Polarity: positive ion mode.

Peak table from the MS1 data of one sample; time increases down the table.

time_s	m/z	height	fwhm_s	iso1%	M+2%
13	130.008	3.1e1	4	-	-
17	118.943	3.7e1	9	-	-
19	186.956	3.3e1	7	-	-
21	145.928	4.0e1	14	-	-
27	186.952	3.5e1	14	-	-
29	143.956	3.3e1	5	-	-
30	145.932	4.0e1	6	-	-
33	118.941	5.0e1	32	-	-
35	186.956	3.4e1	13	-	-
35	157.999	6.2e1	10	-	-
35	145.928	3.2e1	6	-	-
36	128.949	4.9e1	6	-	-
37	135.944	3.9e1	35	-	-
37	143.957	3.7e1	10	-	-
39	117.933	4.0e1	25	-	-
41	112.110	4.6e1	4	-	-
42	129.136	5.3e1	5	-	-
43	641.852	1.2e2	2	-	-
43	384.907	1.2e2	4	-	-
43	183.962	8.5e1	3	-	-
43	383.919	7.8e1	3	-	-
43	105.002	6.9e1	4	-	-
43	216.945	6.9e1	3	-	-
43	428.885	6.5e1	3	-	-
43	296.937	5.2e1	4	-	-
43	231.913	3.4e1	4	-	-
43	512.860	3.2e1	4	-	-
43	105.963	3.2e1	4	-	-
43	382.912	1.4e2	3	-	-
43	202.967	1.3e2	4	-	-
43	639.855	1.2e2	3	-	-
43	184.959	1.2e2	4	-	-
43	312.909	1.1e2	3	26	-
43	410.908	1.1e2	3	-	-
43	263.928	9.6e1	3	-	-
43	642.850	9.5e1	3	-	-
43	214.911	8.8e1	4	-	-
43	654.830	8.6e1	2	-	-
43	398.890	7.5e1	4	-	-
43	100.024	7.5e1	4	-	-
